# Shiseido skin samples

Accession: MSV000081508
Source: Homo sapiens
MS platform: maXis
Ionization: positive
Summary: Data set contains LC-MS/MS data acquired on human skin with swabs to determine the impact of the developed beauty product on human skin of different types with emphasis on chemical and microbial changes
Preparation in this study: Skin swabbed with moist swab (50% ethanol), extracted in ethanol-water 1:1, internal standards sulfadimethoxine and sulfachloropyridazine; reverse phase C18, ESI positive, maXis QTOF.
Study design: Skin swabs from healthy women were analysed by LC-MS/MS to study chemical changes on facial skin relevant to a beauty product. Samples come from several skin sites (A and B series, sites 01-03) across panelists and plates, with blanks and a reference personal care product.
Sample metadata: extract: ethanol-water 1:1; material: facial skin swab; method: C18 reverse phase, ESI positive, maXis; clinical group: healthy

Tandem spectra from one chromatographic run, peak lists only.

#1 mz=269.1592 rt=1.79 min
strong (>30%): 234.9506 252.9652 89.0620
medium (5-30%): 239.1555 248.9450 250.9350 242.9050 244.9373 197.9572 145.0856

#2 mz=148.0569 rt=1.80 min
strong (>30%): 139.0521
medium (5-30%): 148.0566 126.0443 117.0387
weak (<5%): 135.0463 87.0455 138.9892

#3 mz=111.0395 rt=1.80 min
strong (>30%): 102.0329 82.0224 108.0180 88.0442 88.0235

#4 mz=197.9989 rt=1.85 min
strong (>30%): 174.9852 156.9740 178.9742
medium (5-30%): 84.0810 179.9956 97.9953 134.9402 194.9927 102.9119 162.9335

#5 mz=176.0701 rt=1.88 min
strong (>30%): 176.0705 154.0558
medium (5-30%): 156.9684 132.0421 158.9693 145.0520 156.9977 134.9405 115.9935 144.9834

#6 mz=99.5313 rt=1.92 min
strong (>30%): 97.0286 88.0251 80.9947 79.0168

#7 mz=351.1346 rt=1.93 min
strong (>30%): 351.1319 349.1831 263.0805
medium (5-30%): 298.8918 333.0259 329.8865 339.3847 252.9651 266.8460 264.0794

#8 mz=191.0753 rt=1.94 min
strong (>30%): 191.0743 162.0097 174.9725 138.0422 147.0514 160.0602 102.9714 143.9990
medium (5-30%): 135.9443 156.9619

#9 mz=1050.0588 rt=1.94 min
strong (>30%): 129.0527
medium (5-30%): 130.0544 810.3259 802.1031 817.1388 922.0141 516.7771 762.2182 684.0516 971.8660

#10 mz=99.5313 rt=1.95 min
strong (>30%): 88.0234 97.0285 96.0087
medium (5-30%): 79.0193

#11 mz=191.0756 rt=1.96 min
strong (>30%): 174.9765 160.0588 162.0093 144.0001 125.9875 140.0405 153.9532 106.0753 112.9898 163.0076

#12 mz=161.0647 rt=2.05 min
strong (>30%): 161.0651
medium (5-30%): 139.0516
weak (<5%): 126.0437 117.0387 145.0156 148.0579 143.9955 104.0304 135.0460 130.0461

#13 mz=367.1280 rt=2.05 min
strong (>30%): 321.1226
medium (5-30%): 277.0958 322.1254 233.0694 251.0804 207.0531 189.0439
weak (<5%): 367.1332

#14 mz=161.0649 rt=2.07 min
strong (>30%): 161.0647
medium (5-30%): 139.0520
weak (<5%): 126.0435 148.0579 143.9968 145.0168 117.0369 100.9905 84.9587 104.0298

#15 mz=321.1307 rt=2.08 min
strong (>30%): 321.1310
weak (<5%): 277.0923 232.9313 136.0762 319.1323 226.0742 314.8792 271.8747 269.0428 207.0491

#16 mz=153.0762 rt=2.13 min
strong (>30%): 153.0775 131.0675 134.0572
medium (5-30%): 125.0037 119.0494 112.1033 142.9818
weak (<5%): 132.0638 110.0846

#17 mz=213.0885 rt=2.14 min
strong (>30%): 213.0889 160.0580
medium (5-30%): 182.0688 133.9778 115.9558 191.0773 132.0421 181.9776 195.1254 147.0524

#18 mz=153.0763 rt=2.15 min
strong (>30%): 125.0017 121.0305 106.9907 110.0726 115.9713 124.9698 134.9396
medium (5-30%): 153.0750

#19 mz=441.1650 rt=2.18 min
strong (>30%): 395.1602
medium (5-30%): 351.1321 396.1624 307.1031 263.0820 397.1716 219.0525
weak (<5%): 207.0526

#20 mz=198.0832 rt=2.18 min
strong (>30%): 198.0829
medium (5-30%): 176.0697 154.0583
weak (<5%): 132.0459 119.0341 174.9716 163.0278 145.0185 185.9597 153.0549

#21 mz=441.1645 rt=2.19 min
strong (>30%): 395.1593
medium (5-30%): 351.1320 396.1596 263.0791 307.1076 219.0523
weak (<5%): 397.1527

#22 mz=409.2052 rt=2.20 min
strong (>30%): 409.2036
medium (5-30%): 370.8906 388.8915 399.8689 232.9321 368.8925 373.1914 400.8607 387.0727 173.0456

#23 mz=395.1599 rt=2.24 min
strong (>30%): 395.1591
medium (5-30%): 341.2124 307.1094 369.8696 360.3756 342.8397 313.1333 289.1001 378.2087 262.8338

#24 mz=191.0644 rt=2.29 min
strong (>30%): 191.0639
medium (5-30%): 179.0029 174.9745 147.0347 158.9713 160.9861 156.9637 169.0517 138.0341 143.9962

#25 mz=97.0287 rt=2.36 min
strong (>30%): 78.9988 87.0045

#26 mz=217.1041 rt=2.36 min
strong (>30%): 217.1049
medium (5-30%): 209.0680
weak (<5%): 209.9549 180.9435 84.9572 191.0627 98.0007 141.0516 157.0529 215.0921

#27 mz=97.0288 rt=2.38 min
strong (>30%): 87.0040

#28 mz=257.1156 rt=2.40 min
strong (>30%): 257.1146
medium (5-30%): 182.0698 204.0816 189.0768 219.0534
weak (<5%): 160.0558 167.0655 226.0984 252.9561 148.0561

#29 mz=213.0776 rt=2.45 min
strong (>30%): 213.0799
medium (5-30%): 138.0336 205.0157 147.0371 160.0476 178.9952 146.0372 181.0654 169.0578 132.9583

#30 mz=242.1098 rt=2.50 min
strong (>30%): 242.1102
medium (5-30%): 167.0623 189.0765 220.0936 198.0791 145.0511 174.0697 197.0822 156.0345 211.9544

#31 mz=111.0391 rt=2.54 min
strong (>30%): 87.0039 79.0191 97.0279 88.0191

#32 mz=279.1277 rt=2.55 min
strong (>30%): 204.0841 279.1277 222.9315 221.9279 254.9501 246.0834 214.9160 250.0766 235.1106 205.0906

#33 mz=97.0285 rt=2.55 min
strong (>30%): 97.0085
medium (5-30%): 96.0885 97.0706

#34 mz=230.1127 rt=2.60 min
strong (>30%): 199.9252 154.0708 150.0469 177.1096 221.0720 167.0673 89.0613 199.1015 149.0454 219.0845

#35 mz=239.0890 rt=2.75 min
strong (>30%): 239.0887
medium (5-30%): 200.9560 133.0831 212.9205 155.9190 116.9333 152.0621 209.9530 231.0574 216.0231

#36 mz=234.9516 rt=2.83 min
strong (>30%): 234.9499
medium (5-30%): 216.9420 198.9274 209.0295 155.9224 209.0737 173.0524 206.9872 207.0518 219.0562

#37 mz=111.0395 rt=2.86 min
strong (>30%): 97.0289 89.0164 91.0263
medium (5-30%): 97.9961

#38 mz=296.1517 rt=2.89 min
strong (>30%): 296.1523
medium (5-30%): 194.9051 213.9230
weak (<5%): 276.9393 131.0672 231.0947 179.0671 279.0923 275.8849 240.0307

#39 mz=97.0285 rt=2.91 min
strong (>30%): 97.0085

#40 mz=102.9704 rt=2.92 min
strong (>30%): 84.9605
medium (5-30%): 102.9709
weak (<5%): 97.4450

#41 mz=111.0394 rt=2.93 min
strong (>30%): 99.0128 97.0271 80.0191
medium (5-30%): 82.1093 79.0160

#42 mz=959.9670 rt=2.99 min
strong (>30%): 959.9609
medium (5-30%): 957.9876 843.6563 850.8348 718.4067 884.2838 324.9349 564.3796 629.1700 723.0295

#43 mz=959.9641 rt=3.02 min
strong (>30%): 959.9593
medium (5-30%): 958.0029 708.0184 321.1032 698.4009 738.6769 662.8054 337.9544 764.2783 940.9956

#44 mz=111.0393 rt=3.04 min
strong (>30%): 97.0282 88.0283 91.0269 87.0016 89.0243 74.9727
medium (5-30%): 99.0155 101.9893

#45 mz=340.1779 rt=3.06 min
strong (>30%): 340.1791
medium (5-30%): 275.0175 311.0388 321.9003 312.0325 283.8936 293.0271 242.9796 290.9222 300.8959

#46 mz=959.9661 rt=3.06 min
strong (>30%): 959.9720
medium (5-30%): 957.9945 879.6167 722.3282 630.3630 890.6514 757.4515 715.3410 854.6437 646.2631

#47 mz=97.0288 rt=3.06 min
strong (>30%): 78.9967

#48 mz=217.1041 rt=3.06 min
strong (>30%): 217.1049
medium (5-30%): 198.9610
weak (<5%): 159.0261 201.0547 193.9842 191.0611 209.9545 189.0516

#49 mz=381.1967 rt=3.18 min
strong (>30%): 381.1952
medium (5-30%): 133.0843 177.1125 89.0602 359.6877 373.7173 240.1162 181.0754 296.8808 262.1389

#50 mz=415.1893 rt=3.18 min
strong (>30%): 392.1846 277.0906 233.0733
medium (5-30%): 368.8945 392.6934 381.1897 396.8802 397.9685 378.8700 385.8600

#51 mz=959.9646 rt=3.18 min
strong (>30%): 959.9780 957.9978
medium (5-30%): 482.1689 871.1570 839.9391 593.7318 806.6527 447.9224 727.2059 674.6586

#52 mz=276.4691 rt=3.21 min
strong (>30%): 218.0995 233.0691 196.0852 251.0820 240.1077 258.9316 189.0453 194.9094 271.1282 248.9400

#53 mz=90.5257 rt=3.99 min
strong (>30%): 88.0239
medium (5-30%): 83.2676

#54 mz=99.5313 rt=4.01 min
strong (>30%): 88.0234 97.0286 79.0181
medium (5-30%): 78.9967 81.0156 90.0101 97.0060
weak (<5%): 88.1167

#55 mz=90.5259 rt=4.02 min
strong (>30%): 79.0202
medium (5-30%): 88.0233 90.5257

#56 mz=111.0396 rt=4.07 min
strong (>30%): 88.0236 79.0179 97.0294 96.0127
medium (5-30%): 77.9981 74.9762 92.9852 100.9324

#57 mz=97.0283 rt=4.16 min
strong (>30%): 78.9951

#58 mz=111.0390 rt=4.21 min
strong (>30%): 88.0225 97.0290 79.0182
medium (5-30%): 88.0056

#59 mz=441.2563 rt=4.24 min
strong (>30%): 441.2560
medium (5-30%): 103.0737 402.8311 233.0721 406.3616 186.1142 237.1593 439.6687 299.2072 191.1164

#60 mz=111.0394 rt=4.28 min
strong (>30%): 99.5303
medium (5-30%): 81.5233 90.5260 88.0258
